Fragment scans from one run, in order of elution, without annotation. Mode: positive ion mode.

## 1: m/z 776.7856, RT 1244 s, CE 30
m/e = 88.112 184.074 133.086 472.057 106.069 508.714
I = 100 88 85 65 57 56

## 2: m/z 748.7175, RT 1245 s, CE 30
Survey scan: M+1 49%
m/e = 97.101 111.117 83.086 85.101 682.193 125.133 277.159 445.832
I = 100 86 61 38 31 30 30 27

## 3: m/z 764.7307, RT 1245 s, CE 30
m/e = 102.128 88.112 103.131 86.950
I = 100 7 3 2

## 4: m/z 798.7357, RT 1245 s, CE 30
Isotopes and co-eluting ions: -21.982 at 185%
m/e = 112.875 470.221 194.906 692.314
I = 100 98 96 85

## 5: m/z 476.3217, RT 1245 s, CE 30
m/e = 88.112 102.128 74.096 68.711 89.222
I = 100 73 23 20 19

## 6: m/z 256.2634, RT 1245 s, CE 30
m/e = 256.263 90.829 59.574 181.674 50.397
I = 100 13 12 12 10

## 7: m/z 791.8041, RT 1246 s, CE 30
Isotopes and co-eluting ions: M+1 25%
m/e = 88.112 549.489 89.115 95.085 563.506 89.060 123.116 109.101 207.941 407.684 83.085 534.000
I = 100 8 7 6 5 4 4 4 3 3 3 3

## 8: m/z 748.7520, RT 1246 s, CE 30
m/e = 111.117 83.086 512.769 293.760 277.048 209.052 646.407 426.800 178.890 436.234
I = 100 91 87 80 78 76 75 74 72 68

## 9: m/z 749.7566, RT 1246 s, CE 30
m/e = 88.112 111.117 637.095 298.200
I = 100 7 7 6

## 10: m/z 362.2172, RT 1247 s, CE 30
m/e = 88.112 72.937 102.128 156.876 186.885 302.775 284.318
I = 100 46 41 41 39 37 33

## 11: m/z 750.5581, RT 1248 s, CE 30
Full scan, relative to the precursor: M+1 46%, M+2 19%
m/e = 88.112 478.659 183.719
I = 100 3 3

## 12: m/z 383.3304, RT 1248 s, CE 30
m/e = 383.333 79.979 51.616 153.500 206.610 371.054
I = 100 24 23 22 21 19

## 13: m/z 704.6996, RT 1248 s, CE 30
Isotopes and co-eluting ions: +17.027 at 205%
m/e = 97.101 111.117 83.085 85.101 280.833
I = 100 99 76 67 63

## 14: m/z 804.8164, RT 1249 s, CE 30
m/e = 88.112 95.085 184.074 536.476 133.086 109.101 102.128 775.328 89.060
I = 100 85 59 54 47 42 41 37 37

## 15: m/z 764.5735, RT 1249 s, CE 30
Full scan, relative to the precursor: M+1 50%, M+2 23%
m/e = 102.127 88.112 438.009 100.995 151.079
I = 100 3 3 3 3

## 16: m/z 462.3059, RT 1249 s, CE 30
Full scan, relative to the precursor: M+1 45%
m/e = 88.112 102.128 77.748 107.228 322.616 184.493 363.127 124.242
I = 100 40 15 14 14 14 13 13

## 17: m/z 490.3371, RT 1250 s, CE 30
m/e = 88.112 102.127 94.791
I = 100 48 16

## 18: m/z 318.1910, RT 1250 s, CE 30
m/e = 315.720 52.766 86.899 81.843 114.792 131.602
I = 100 71 70 67 65 65

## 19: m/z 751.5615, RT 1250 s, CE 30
m/e = 88.112 609.148 89.116 411.696
I = 100 6 6 5

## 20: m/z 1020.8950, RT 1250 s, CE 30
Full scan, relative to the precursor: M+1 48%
m/e = 354.214 334.214 149.054 261.020 326.796 334.879 370.077
I = 100 92 88 85 84 80 79

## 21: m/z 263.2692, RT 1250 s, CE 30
m/e = 132.138 101.973 63.173 63.503 68.253
I = 100 11 10 10 9

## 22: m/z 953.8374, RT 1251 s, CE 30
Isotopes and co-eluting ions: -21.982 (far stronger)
m/e = 256.554 261.060 134.199
I = 100 87 81

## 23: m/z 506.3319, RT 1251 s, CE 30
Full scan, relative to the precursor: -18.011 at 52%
m/e = 88.112 102.128 62.706 60.517
I = 100 30 13 12

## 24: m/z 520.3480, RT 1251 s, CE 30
m/e = 88.112 102.128 301.239 367.299
I = 100 74 20 19

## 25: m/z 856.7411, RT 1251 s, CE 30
m/e = 856.745 588.507 95.085 288.239 109.101 586.488 147.865 363.428 485.779 261.220 121.101 470.813 273.703
I = 100 60 54 39 38 38 37 37 36 35 34 32 31

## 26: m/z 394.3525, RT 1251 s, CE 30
m/e = 88.112 195.123 89.060 142.387 68.157
I = 100 53 38 31 30

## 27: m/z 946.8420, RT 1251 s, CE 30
m/e = 102.127 103.131 418.031 259.264 193.066
I = 100 20 2 2 2

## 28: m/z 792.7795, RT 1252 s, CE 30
m/e = 88.112 102.127 184.074 534.307 711.526 109.963 679.295 503.849 111.136 91.051 222.032
I = 100 44 44 40 38 36 36 36 34 34 33

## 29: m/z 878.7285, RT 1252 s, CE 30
m/e = 878.738 331.946 318.306 634.308
I = 100 24 23 21

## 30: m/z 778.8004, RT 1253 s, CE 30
m/e = 116.143 88.112 99.869 102.128 387.984 134.031
I = 100 46 39 37 28 26

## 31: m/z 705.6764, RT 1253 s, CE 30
m/e = 120.918 207.510 115.819
I = 100 78 72

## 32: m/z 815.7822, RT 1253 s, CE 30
m/e = 556.533 184.074 179.464 427.176
I = 100 96 47 47

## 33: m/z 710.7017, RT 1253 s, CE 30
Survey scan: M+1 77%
m/e = 102.639 144.285 418.988 114.330 77.646
I = 100 95 94 93 92

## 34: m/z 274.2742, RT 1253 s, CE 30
m/e = 274.275 190.553 143.901 167.479 87.181 191.496 179.744 69.044
I = 100 19 16 16 15 15 14 13

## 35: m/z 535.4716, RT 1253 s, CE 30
m/e = 535.472 88.112 102.127 439.518 270.181 122.953 199.768
I = 100 69 58 50 49 42 42

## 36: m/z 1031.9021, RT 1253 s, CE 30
m/e = 213.573 268.812 382.412 263.923
I = 100 98 95 94

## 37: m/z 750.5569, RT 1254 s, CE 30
m/e = 88.112 92.536
I = 100 4

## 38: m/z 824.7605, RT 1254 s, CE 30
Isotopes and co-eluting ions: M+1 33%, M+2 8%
m/e = 128.757
I = 100

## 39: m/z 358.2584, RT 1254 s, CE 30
m/e = 88.112 102.128 50.470 179.524 162.321 268.500 57.159 192.872 87.245
I = 100 74 34 34 31 28 25 25 24

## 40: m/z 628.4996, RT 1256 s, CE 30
m/e = 133.085 89.060 102.127 88.112
I = 100 99 28 26

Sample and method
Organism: Caenorhabditis elegans
Acquired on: Thermo Orbitrap ID-X Tribrid
Medium: NGM plates with OP50, 51 mM NaCl
Time: day 1 adult
Genotype: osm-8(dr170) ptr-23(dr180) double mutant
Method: positive mode lipidomics, C18
Material: whole worms (day 1 adults)
Sample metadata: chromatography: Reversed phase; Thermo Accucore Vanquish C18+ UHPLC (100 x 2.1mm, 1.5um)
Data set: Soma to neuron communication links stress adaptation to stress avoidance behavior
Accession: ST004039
